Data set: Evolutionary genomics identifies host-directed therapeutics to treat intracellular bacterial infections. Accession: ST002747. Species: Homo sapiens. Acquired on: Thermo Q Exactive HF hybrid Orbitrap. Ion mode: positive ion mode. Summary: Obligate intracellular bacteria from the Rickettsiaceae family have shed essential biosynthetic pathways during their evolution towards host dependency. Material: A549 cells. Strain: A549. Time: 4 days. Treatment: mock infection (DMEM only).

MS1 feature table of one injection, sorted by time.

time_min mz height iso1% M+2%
9.69 813.6375 8.5e5 - -
9.69 522.4597 1.7e6 - -
9.70 1449.9712 5.7e6 95 51
9.71 601.5188 2.1e6 38 -
9.71 1452.9885 1.0e6 - -
9.71 1572.3319 8.4e5 - -
9.72 797.6624 4.4e6 43 21
9.72 830.7226 4.2e6 - -
9.72 1593.3971 1.9e6 106 -
9.72 818.6501 1.2e6 - -
9.72 519.4407 1.2e6 - -
9.72 547.4718 5.3e6 41 -
9.72 859.7508 5.2e6 - -
9.73 565.5669 1.7e6 - -
9.74 874.7850 6.2e6 57 -
9.75 839.6531 1.6e6 - -
9.75 1408.0087 4.5e6 - -
9.75 1454.0105 2.7e6 88 50
9.75 861.7710 1.7e6 - -
9.75 825.6836 1.6e6 - -
9.75 930.7894 8.5e5 56 -
9.76 856.7382 4.5e6 - -
9.77 638.6557 1.1e6 - -
9.77 905.8272 1.0e6 - -
9.78 1407.0052 5.5e6 - -
9.78 840.6556 9.1e5 - -
9.78 1409.0129 2.3e6 33 -
9.78 1475.9873 2.1e6 93 62
9.79 970.7856 1.1e7 72 -
9.79 823.6779 7.5e6 54 -
9.79 857.7413 2.7e6 - -
9.79 901.8042 2.6e6 - -
9.79 1415.9937 2.5e6 - -
9.79 624.6398 1.4e6 - -
9.79 1417.9996 1.3e6 - -
9.79 880.7186 1.2e6 60 -
9.79 866.6711 9.4e5 - -
9.80 932.7692 2.3e6 61 -
9.80 573.4877 1.8e6 - -
9.81 1023.8817 1.0e6 73 34
9.81 1416.9974 2.4e6 - -
9.81 1437.9720 2.2e6 87 42
9.81 1049.8973 8.4e5 - -
9.83 938.8172 2.6e6 69 -
9.83 851.6986 1.2e6 - -
9.84 1497.0520 5.8e6 92 -
9.84 929.8356 7.5e6 - -
9.84 873.6955 1.7e6 62 -
9.85 952.8314 3.2e6 64 -
9.85 865.6678 1.3e6 - -
9.86 849.6940 5.8e6 52 -
9.87 780.7074 5.2e6 51 16
9.87 978.8477 9.7e6 68 -
9.87 964.8328 7.7e6 70 -
9.88 1459.0365 8.3e6 88 44
9.88 899.7097 6.7e6 70 -
9.88 951.8196 1.7e6 - -
9.88 915.6838 1.6e6 61 -
9.88 223.6840 1.2e6 - -
9.88 223.6910 1.1e6 - -
9.88 438.3785 9.5e5 - -
9.88 424.3629 9.2e5 - -
9.89 925.7252 6.9e6 60 22
9.89 301.7960 2.5e6 - -
9.89 941.6987 1.5e6 65 -
9.89 876.7107 1.3e6 - -
9.91 1395.0058 7.7e6 80 41
9.91 230.1878 1.5e6 27 -
9.91 1523.0651 1.2e6 72 52
9.92 1004.8638 9.7e6 75 -
9.92 1022.8165 4.7e6 71 57
9.92 230.1951 1.4e6 - -
9.92 230.4459 8.6e5 - -
9.92 844.8331 8.5e5 - -
9.93 958.7854 1.6e6 67 -
9.93 230.4387 9.7e5 - -
9.93 1377.9785 9.3e5 - -
9.94 807.7266 9.4e6 - -
9.94 996.8009 5.9e6 73 -
9.94 301.7878 1.9e6 - -
9.94 976.8328 3.0e6 75 -
9.94 1425.9726 2.3e6 97 -
9.94 1485.0517 1.5e6 103 61
9.95 1403.9949 4.2e6 102 42
9.97 301.7939 4.0e6 - -
9.97 1016.8645 3.4e6 88 -
9.97 520.5088 8.5e5 - -
9.97 961.7975 4.0e6 89 -
9.97 900.8002 3.7e6 - -
9.97 361.7661 1.1e6 - -
9.98 882.7544 4.2e6 69 -
9.98 987.8136 1.8e6 60 -
9.98 1002.8479 1.1e6 75 -
9.98 1037.8987 8.6e5 - -
9.99 1451.9869 8.4e6 92 51
9.99 911.7817 4.3e6 - -
9.99 826.7284 2.9e6 59 -
9.99 1531.1298 1.6e6 69 -
9.99 362.0024 1.3e6 - -
10.00 603.5347 4.0e6 43 14
10.00 1030.8796 3.5e6 58 31
10.00 361.7517 1.5e6 39 -
10.00 925.7912 1.4e6 - -
10.00 1517.1158 1.2e6 82 -
10.00 1446.8244 1.2e6 78 -
10.00 1447.2501 1.0e6 - -
10.00 362.0169 9.9e5 - -
10.00 984.8016 9.1e5 - -
10.00 954.8479 9.2e6 74 -
10.00 926.8165 3.4e6 63 -
10.00 752.7127 2.3e6 64 -
10.02 938.8047 1.3e6 64 -
10.03 852.7441 6.3e6 64 21
10.03 966.8482 6.1e6 69 -
10.03 980.8634 5.0e6 68 -
10.03 912.7882 3.1e6 - -
10.03 878.7610 2.8e6 77 -
10.03 875.7100 2.5e6 - -
10.03 1479.0099 2.3e6 53 -
10.04 301.7881 3.0e6 - -
10.04 853.8036 2.0e6 - -
10.05 1476.0627 7.2e6 - -
10.05 714.6182 6.1e6 52 17
10.05 1456.0245 3.7e6 105 56
10.05 771.7163 1.0e6 - -
10.06 838.7859 3.9e6 54 18
10.06 852.7988 3.2e6 - -
10.06 851.7869 3.0e6 - -
10.06 523.4725 2.9e6 - -
10.06 369.3515 2.4e6 30 -
10.07 301.7939 5.1e6 - -
10.07 770.7146 3.5e6 - -
10.07 952.7746 2.2e6 62 -
10.07 810.7453 8.9e5 - -
10.08 908.7696 8.7e6 65 -
10.08 751.5620 3.3e6 - -
10.08 1478.0033 2.4e6 - -
10.08 495.4405 2.1e6 - -
10.08 1001.8238 8.7e5 - -
10.08 795.9968 8.3e5 - -
10.09 799.6777 4.7e6 53 -
10.09 1571.4115 2.5e6 91 67
10.09 1477.0663 2.1e6 - -
10.09 837.7716 1.7e6 - -
10.09 1576.3671 1.0e6 - -
10.09 934.7852 7.8e6 - -
10.09 521.4563 6.8e6 38 -
10.09 827.6995 2.0e6 - -
10.09 902.7301 1.3e6 - -
10.10 797.7329 7.8e6 19 -
10.10 881.8259 9.7e5 - -
10.10 905.7813 8.7e5 - -
10.11 850.7745 5.9e6 - -
10.11 1597.4275 1.6e6 77 -
10.11 1482.0389 8.8e5 - -
10.12 935.7884 5.2e6 - -
10.12 301.7868 3.5e6 - -
10.13 1499.0683 9.2e6 93 46
10.13 863.7840 3.0e6 - -
10.13 907.8441 2.5e6 - -
10.13 819.3904 1.6e6 - -
10.13 842.6713 1.5e6 - -
10.13 822.0731 1.2e6 - -
10.14 1435.0364 3.8e6 81 45
10.14 845.3392 1.2e6 - -
10.14 822.1760 8.3e5 - -
10.14 876.8006 1.1e7 57 -
10.14 998.8164 5.2e6 79 -
10.14 301.7974 4.2e6 - -
10.14 524.4761 1.4e6 - -
10.14 482.4049 9.1e5 - -
10.15 575.5032 1.0e7 - -
10.15 841.6694 2.7e6 - -
10.16 547.4721 7.1e6 39 -
10.16 550.4906 4.2e6 - -
10.16 893.8282 3.3e6 - -
10.16 821.1635 1.3e6 - -
10.17 933.8573 3.0e6 - -
10.17 1466.0087 1.5e6 83 -
10.17 848.2077 1.1e6 - -
10.17 896.8232 9.2e5 - -
10.18 1461.0530 1.1e7 99 44
10.18 980.8059 3.5e6 68 38
10.18 867.6839 2.7e6 - -
10.18 551.4955 1.2e6 - -
10.19 902.8169 1.1e7 - -
10.19 885.7719 7.2e6 - -
10.19 576.5069 4.7e6 - -
10.19 349.2048 1.0e6 - -
10.19 258.0975 8.3e5 - -
10.20 537.5353 1.9e6 - -
10.20 1052.9175 1.4e6 - -
10.20 1077.9308 1.3e6 66 -
10.20 847.3281 8.3e5 - -
10.20 869.6897 9.0e5 - -
10.22 846.3019 1.8e6 - -
10.22 952.8144 1.4e6 - -
10.23 903.8197 6.8e6 - -
10.23 846.8504 4.6e6 60 -
10.23 846.8289 3.6e6 - -
10.23 601.5186 2.0e6 - -
10.23 520.5085 1.3e6 - -
10.24 877.7255 9.6e6 51 17
10.24 1051.9125 2.2e6 - -
10.24 928.7784 1.6e6 - -
10.24 847.3038 1.0e6 - -
10.25 893.6985 1.9e6 49 -
10.25 1487.0664 1.7e6 111 46
10.25 848.1538 1.5e6 - -
10.25 782.7233 1.8e6 51 -
10.25 868.6877 1.7e6 - -
10.25 1025.8938 1.2e6 - -
10.26 1024.8300 3.8e6 67 -
10.26 573.4878 2.2e6 48 -
10.26 929.7824 1.3e6 - -
10.26 867.7637 1.1e6 - -
10.26 752.5645 9.3e5 - -
10.27 929.8348 3.6e6 - -
10.27 1050.8473 1.6e6 91 -
10.27 602.5225 1.1e6 - -
10.27 872.2919 1.0e6 - -
10.27 752.7124 9.3e5 - -
10.28 960.8006 2.9e6 - -
10.28 1427.9910 1.8e6 89 60
10.28 901.7255 2.1e6 63 -
10.28 779.7311 1.8e6 - -
10.28 874.2346 1.2e6 - -
10.28 866.7595 1.1e6 - -
10.29 910.7853 9.2e6 65 -
10.29 928.8309 6.1e6 - -
10.29 1432.0234 2.0e6 - -
10.29 1455.0111 1.9e6 44 -
10.29 986.8177 1.6e6 92 -
10.29 871.2883 8.3e5 - -
10.30 905.7786 3.5e6 - -
10.30 1406.0109 1.9e6 109 76
10.30 943.7147 1.6e6 65 -
10.30 846.3075 8.4e5 - -
10.31 967.8515 3.6e6 - -
10.31 852.7484 1.9e6 - -
10.31 927.7418 5.4e6 75 -
10.31 978.8482 3.3e6 57 -
10.31 981.8661 3.2e6 - -
10.31 230.6990 2.1e6 - -
10.31 230.6917 2.1e6 - -
10.31 230.9426 1.4e6 - -
10.31 955.7618 1.1e6 - -
10.32 778.7280 2.9e6 - -
10.32 603.5348 2.8e6 - -
10.32 577.5188 2.5e6 - -
10.32 230.9497 1.3e6 - -
10.33 1018.8797 8.6e6 78 35
10.33 989.8277 1.8e6 - -
10.33 1454.0075 1.4e6 - -
10.33 1052.8514 1.2e6 72 -
10.33 1032.8949 7.5e6 90 -
10.33 953.7574 4.3e6 62 -
10.33 963.8170 3.9e6 62 -
10.33 1433.0307 2.1e6 60 -
10.33 1004.8641 2.0e6 77 -
10.33 237.2029 1.5e6 - -
10.34 904.7765 4.0e6 - -
10.34 237.1954 1.5e6 32 -
10.35 878.7606 8.1e6 64 -
10.35 1458.0415 5.4e6 88 45
10.35 604.5379 1.8e6 - -
10.35 990.8372 1.6e6 69 -
10.35 237.4535 1.1e6 - -
10.35 237.4463 1.1e6 - -
10.36 1481.0263 3.8e6 - -
10.36 230.1748 8.7e5 - -
10.37 956.8063 9.2e6 69 23
10.37 805.7473 2.3e6 - -
10.37 1044.8949 1.2e6 - -
10.37 969.7309 9.6e5 - -
10.39 1482.0304 1.7e6 - -
10.39 930.7914 4.8e6 82 -
10.39 804.7437 3.9e6 - -
10.39 1480.0186 3.8e6 - -
10.39 1501.0823 3.1e6 - -
10.39 837.7661 2.6e6 - -
10.39 436.2541 2.0e6 - -
10.39 873.8733 1.2e6 - -
10.39 1045.8988 9.6e5 - -
10.39 652.6713 9.3e5 - -
10.39 488.4054 9.0e5 - -
10.40 955.8507 2.8e6 - -
10.40 327.0075 1.4e6 - -
10.40 1058.9105 1.1e6 92 -
10.42 1502.0895 2.8e6 - -
10.42 839.7095 1.7e6 55 -
10.42 868.7756 8.2e5 - -
10.43 954.8456 4.0e6 - -
10.43 865.7254 2.3e6 58 -
10.43 224.6988 2.1e6 - -
10.43 920.7180 1.5e6 39 -
10.43 941.8313 1.3e6 - -
10.43 438.3787 1.2e6 - -
10.44 224.6918 1.9e6 - -
10.44 1464.0707 1.4e6 49 -
10.44 1503.0941 1.4e6 - -
10.44 329.0050 1.4e6 - -
10.44 224.9427 1.3e6 - -
10.45 936.8000 8.9e6 65 -
10.45 878.7248 4.5e6 - -
10.45 938.8552 2.1e6 47 -
10.45 766.5800 1.2e6 - -
10.45 892.7438 1.2e6 - -
10.45 979.7720 1.0e6 77 -
10.45 1437.0520 8.9e5 - -
10.45 903.7410 1.0e7 60 19
10.45 919.7148 1.9e6 - -
10.45 509.4924 1.6e6 48 -
10.45 965.8268 1.4e6 - -
10.45 224.9495 1.3e6 - -
10.45 990.8850 1.3e6 - -
10.46 994.8793 8.4e6 - -
10.46 929.7569 6.7e6 64 21
10.46 885.7304 4.5e6 66 -
10.46 535.5085 3.2e6 53 -
10.46 828.7454 1.8e6 76 -
10.46 945.7299 1.3e6 71 -
10.46 956.7684 1.3e6 - -
10.46 1028.8520 1.3e6 - -
10.46 231.2028 1.1e6 - -
10.46 1008.8387 9.9e5 - -
10.46 355.2880 9.4e5 - -
10.47 742.6497 2.0e6 63 -
10.47 921.8042 1.1e6 - -
10.47 1008.8941 7.2e6 71 29
10.47 962.8152 4.2e6 - -
10.47 964.8695 4.0e6 76 27
10.47 1021.8986 2.6e6 40 -
10.47 859.7154 1.9e6 - -
10.47 1035.9133 1.8e6 - -
10.47 891.7408 1.7e6 - -
10.47 717.6366 1.3e6 - -
10.48 1000.8321 9.0e6 76 -
10.48 995.8827 5.6e6 - -
10.48 982.8213 4.3e6 78 -
10.48 914.8946 3.1e6 38 -
10.48 716.6336 1.7e6 - -
10.48 570.5470 1.5e6 - -
10.48 997.8940 1.0e6 - -
10.48 991.8894 9.9e5 - -
10.48 895.7926 8.3e5 - -
10.49 801.6934 1.6e6 - -
10.49 911.7450 1.5e6 75 -
10.50 369.3514 6.9e6 29 -
10.50 348.2015 4.4e6 - -
10.50 231.1959 1.2e6 - -
10.50 1265.1771 8.9e5 - -
10.50 231.4469 8.4e5 - -
10.50 899.8739 7.3e6 55 17
10.50 913.8901 5.3e6 - -
10.50 880.8266 4.6e6 51 -
10.50 1263.1709 2.2e6 - -
10.50 548.5036 2.0e6 - -
10.50 885.8601 1.4e6 - -
10.50 1490.0846 1.3e6 - -
10.50 838.7768 1.2e6 - -
10.51 848.6930 3.3e6 - -
10.51 324.2014 8.6e5 - -
10.52 827.7097 1.1e7 50 16
10.52 866.8168 4.8e6 71 -
10.52 828.7896 3.8e6 - -
10.52 609.5244 1.7e6 - -
10.52 1237.1543 1.2e6 - -
10.52 956.8053 3.8e6 76 -
10.52 354.2849 3.8e6 - -
10.52 869.6988 2.8e6 - -
10.52 865.7967 2.6e6 - -
10.54 523.4719 7.1e6 37 -
10.54 847.3511 3.1e6 - -
10.54 895.8429 2.8e6 - -
10.54 851.1742 1.8e6 - -
10.54 799.7475 1.7e6 - -
10.54 821.4006 1.3e6 - -
10.54 681.4841 1.2e6 - -
10.54 561.5241 1.2e6 - -
10.54 823.1696 1.1e6 - -
10.54 874.8655 4.9e6 - -
10.54 551.5025 3.8e6 - -
10.54 301.7861 3.7e6 - -
10.54 300.1444 2.3e6 - -
10.54 843.6845 1.5e6 - -
10.54 959.8275 1.0e6 - -
10.55 878.8138 8.8e6 66 -
10.55 909.8570 1.8e6 - -
10.55 870.7047 1.5e6 - -
10.55 579.5261 1.5e6 - -
10.55 521.4563 1.2e6 - -
10.55 1290.1881 1.2e6 - -
10.55 229.7083 1.1e6 - -
10.56 852.7829 9.3e6 - -
10.56 935.8747 3.5e6 - -
10.56 848.3255 3.3e6 53 -
10.56 1027.8505 2.2e6 - -
10.56 849.2410 1.4e6 - -
10.57 848.6741 7.7e6 59 -
